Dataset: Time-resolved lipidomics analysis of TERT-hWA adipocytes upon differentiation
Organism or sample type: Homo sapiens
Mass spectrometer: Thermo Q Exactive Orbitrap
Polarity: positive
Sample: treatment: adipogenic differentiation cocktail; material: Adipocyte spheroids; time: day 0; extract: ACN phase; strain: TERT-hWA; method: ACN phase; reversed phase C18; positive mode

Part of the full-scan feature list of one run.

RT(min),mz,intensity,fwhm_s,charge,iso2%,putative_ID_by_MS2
1.07,372.066,6.4e5,11,-,-,
1.07,374.063,6.1e5,11,-,-,
1.07,460.236,5.7e5,11,-,-,
1.07,323.147,3.8e5,16,-,-,
1.07,300.253,3.7e5,11,-,-,
1.07,346.222,3.6e5,11,-,-,
1.07,331.002,3.5e5,11,-,-,
1.07,272.186,3.2e5,11,-,-,
1.07,317.136,2.5e5,8,-,-,
1.07,301.164,2.2e5,13,-,-,
1.12,460.270,1.0e8,11,1,5,
1.12,432.239,8.1e7,11,1,4,
1.12,415.212,3.9e7,11,1,4,
1.12,486.266,6.2e6,8,1,5,
1.12,446.254,2.5e6,11,1,-,C25H36NO6+
1.12,458.235,1.7e6,8,-,-,
1.12,485.270,1.5e6,8,-,-,
1.12,488.301,1.5e6,11,1,-,
1.12,474.285,1.1e6,11,-,-,
1.12,281.138,1.1e6,11,1,-,C15H21O5+
1.12,502.317,8.1e5,11,-,-,
1.12,516.333,7.0e5,11,1,-,
1.12,503.310,5.8e5,11,1,-,
1.12,846.442,5.1e5,11,-,-,
1.12,441.208,4.0e5,11,-,-,
1.12,502.281,4.0e5,11,-,-,
1.12,463.189,3.2e5,8,-,-,
1.12,271.188,3.0e5,8,-,-,
1.12,397.202,2.9e5,11,-,-,C24H29O5+
1.12,311.185,1.9e5,11,-,-,
1.12,295.118,1.9e5,11,-,-,
1.21,361.235,4.4e5,16,-,-,
1.21,338.269,2.3e5,14,-,-,
1.21,279.196,2.0e5,14,-,-,
1.25,432.251,2.6e7,11,1,4,
1.25,387.193,1.5e7,11,1,3,
1.25,404.220,9.3e6,11,1,3,
1.25,409.175,8.1e6,11,1,3,
1.25,425.149,2.8e6,11,1,6,
1.25,458.248,9.7e5,14,1,-,
1.25,321.243,6.7e5,14,1,-,C20H33O3+
1.25,450.202,6.5e5,8,1,-,
1.25,418.236,6.4e5,11,1,-,
1.25,488.315,4.6e5,8,-,-,
1.25,457.252,3.4e5,8,-,-,
1.25,343.296,2.8e5,14,-,-,C19H39N2O3+
1.25,324.275,2.8e5,19,-,-,C16H38NO5+
1.25,307.248,2.8e5,8,-,-,C16H35O5+
1.25,329.209,1.7e5,11,-,-,
1.25,303.232,1.7e5,14,-,-,
1.30,290.269,6.6e5,14,1,-,
1.30,272.259,4.2e5,14,1,-,
1.30,435.171,1.9e5,14,-,-,
1.35,354.285,1.1e7,11,1,1,C17H40NO6+
1.35,382.317,1.1e6,8,1,41,
1.35,384.296,3.4e5,16,-,-,C18H42NO7+
1.35,359.240,2.4e5,8,-,-,
1.39,372.136,2.6e5,574,1,-,
1.44,320.207,1.3e6,8,-,-,
1.44,348.238,1.2e6,17,-,-,
1.44,325.162,4.1e5,8,-,-,
1.44,304.300,3.7e5,11,1,-,C21H38N [M]+
1.44,360.311,2.6e5,14,1,-,
1.44,332.280,2.0e5,14,-,-,
1.53,322.238,2.0e6,11,1,-,
1.53,294.207,1.9e6,11,1,-,C17H28NO3+
1.53,388.212,4.7e5,11,1,-,
1.53,343.154,1.9e5,8,-,-,
1.53,360.181,1.7e5,11,-,-,
1.57,311.183,3.2e5,11,-,-,
1.61,267.196,8.6e5,8,1,-,
1.61,312.254,4.1e5,8,-,-,
1.61,796.543,3.1e5,8,-,-,C40H78NO14+
1.66,313.285,1.0e6,11,1,-,C18H37N2O2+
1.66,752.516,5.1e5,11,1,-,
1.66,358.343,2.2e5,11,-,-,
1.70,358.202,2.7e6,13,1,3,C21H28NO4+
1.70,313.144,1.4e6,13,1,-,
1.70,708.490,7.2e5,11,1,-,
1.70,335.126,5.3e5,13,1,-,
1.70,351.100,2.7e5,13,-,-,
1.70,357.147,2.5e5,13,1,-,
1.75,664.464,9.9e5,11,1,-,C34H66NO11+
1.79,620.438,1.3e6,11,1,8,C32H62NO10+
1.84,576.411,1.5e6,11,1,8,
1.84,548.347,2.0e5,8,-,-,
1.84,460.294,1.9e5,8,-,-,
1.84,504.321,1.8e5,8,-,-,
1.84,485.357,1.8e5,11,2,-,
1.88,279.159,9.8e6,11,1,2,C16H23O4+
1.88,324.217,8.5e6,11,1,2,C18H30NO4+
1.88,267.172,4.1e6,11,1,-,C12H28O4P+
1.88,301.141,3.3e6,11,1,-,
1.88,312.230,1.6e6,11,1,-,
1.88,532.385,1.6e6,11,1,8,
1.88,317.115,4.2e5,11,-,-,
1.88,441.330,2.7e5,11,2,-,
1.88,463.343,2.6e5,11,2,-,
1.93,488.359,1.4e6,11,1,5,C26H50NO7+
1.93,406.281,8.6e5,11,1,-,
1.93,383.204,3.7e5,11,1,-,
1.93,259.191,3.5e5,11,-,-,
1.93,304.249,3.2e5,11,-,-,
1.93,361.223,2.9e5,11,-,-,
1.93,378.249,2.8e5,11,-,-,
1.93,419.317,2.4e5,13,2,-,
1.93,371.327,2.1e5,11,-,-,
1.93,820.600,1.7e5,11,-,-,
1.97,444.333,1.0e6,8,1,-,
1.97,399.251,8.9e5,11,-,-,C18H39O7P [M+H]+
1.97,776.574,3.4e5,11,1,-,
1.97,300.290,3.2e5,13,1,-,
1.97,273.185,1.9e5,13,-,-,
1.97,472.364,1.7e5,8,-,-,
2.01,400.306,6.0e5,8,-,-,
2.01,428.338,1.9e5,8,-,-,
2.06,732.548,5.2e5,13,1,-,
2.06,570.422,1.7e5,11,1,-,C28H60NO10+
2.10,688.521,7.3e5,11,1,-,
2.10,356.280,2.5e5,11,-,-,
2.10,426.322,2.2e5,11,-,-,
2.10,526.396,2.1e5,13,-,-,C26H56NO9+
2.15,644.495,1.0e6,11,1,7,
2.15,322.296,2.1e5,16,1,-,
2.15,371.163,1.8e5,16,1,-,
2.19,600.469,1.5e6,11,1,-,
2.19,482.370,2.6e5,13,-,-,C24H52NO8+
2.19,291.253,1.8e5,19,-,-,
2.24,556.443,1.6e6,13,1,7,
2.24,678.480,3.6e5,13,1,-,
2.24,438.343,3.1e5,11,1,-,C22H48NO7+
2.24,434.170,2.5e5,11,-,-,
2.24,389.112,1.8e5,8,-,-,
2.28,634.453,6.2e5,11,1,-,Nonoxynol-9; C33H60O10 [M+NH4]+
2.28,264.254,1.7e5,19,-,-,C14H34NO3+
2.33,512.417,2.1e6,11,1,5,C26H58NO8+
2.33,590.427,9.2e5,11,1,-,
2.33,394.317,2.7e5,13,-,-,
2.37,468.390,2.1e6,13,1,-,
2.37,448.291,4.1e5,11,1,-,
2.37,403.233,2.3e5,11,-,-,
2.37,425.215,2.1e5,11,-,-,
2.37,494.325,1.9e5,22,1,-,
2.42,546.401,1.0e6,13,1,7,C29H56NO8+
2.42,544.341,2.2e5,13,1,-,LPC 20:4; C28H50NO7P [M+H]+
2.46,424.364,2.4e6,11,1,-,
2.46,502.375,1.5e6,11,1,-,
2.46,463.343,1.9e5,11,-,-,
2.51,373.238,5.8e5,11,1,-,
2.51,502.294,3.3e5,11,1,-,
2.51,441.331,1.9e5,13,-,-,
2.55,380.337,1.8e6,11,1,-,
2.55,458.348,1.5e6,13,1,4,
2.55,408.369,4.6e5,16,1,-,
2.55,486.380,2.4e5,13,1,-,
2.55,520.341,2.3e5,13,1,-,LPC 18:2; C26H50NO7P [M+H]+
2.55,363.311,2.2e5,13,-,-,
2.55,419.317,1.9e5,11,-,-,
2.59,414.322,1.3e6,11,1,-,C23H44NO5+
2.59,326.378,5.3e5,16,1,-,
2.59,442.353,3.4e5,11,1,-,
2.59,776.574,2.3e5,13,-,-,C38H82NO14+
2.59,353.267,1.8e5,11,-,-,
2.64,314.342,1.3e6,11,1,-,
2.64,336.311,1.2e6,13,1,-,
2.64,364.342,5.5e5,13,1,-,
2.64,319.285,2.0e5,13,-,-,
2.68,482.325,1.3e6,16,1,4,
2.68,370.296,7.4e5,11,1,-,C21H40NO4+
2.68,398.327,4.4e5,11,1,-,
2.68,732.548,2.9e5,11,1,-,
2.73,343.204,5.2e5,11,1,-,C18H32O4P+
2.73,284.332,4.6e5,19,1,-,
2.73,688.522,4.3e5,11,1,-,
2.73,388.262,4.2e5,11,-,-,
2.73,320.316,3.9e5,16,1,-,
2.77,644.495,5.5e5,13,1,-,
2.86,600.469,6.5e5,11,1,-,Polidocanol; C30H62O10 [M+NH4]+
2.91,556.443,8.8e5,14,1,-,
2.91,414.183,2.3e5,555,-,-,
2.91,408.332,1.7e5,14,-,-,
2.95,408.230,4.4e5,107,-,-,
3.00,512.417,1.0e6,14,1,-,C26H58NO8+
3.00,402.358,2.1e5,14,-,-,
3.09,468.390,1.2e6,11,1,-,
3.09,364.306,1.9e5,13,-,-,
3.18,424.364,1.2e6,11,1,5,
3.18,530.349,2.6e5,8,-,-,
3.27,380.337,1.2e6,11,1,-,
3.27,508.189,3.8e5,11,1,-,
3.27,480.158,2.9e5,13,1,-,
3.27,463.131,2.0e5,8,-,-,
3.27,363.311,1.9e5,11,-,-,
3.31,496.341,1.4e6,16,1,5,LPC 16:0; C24H50NO7P [M+H]+
3.31,334.332,3.6e5,59,1,31,
3.31,306.301,3.1e5,75,1,-,
3.31,289.274,2.5e5,70,-,-,
3.35,529.400,4.1e7,16,1,5,
3.35,551.382,2.6e6,16,1,5,
3.35,336.311,9.9e5,13,1,-,
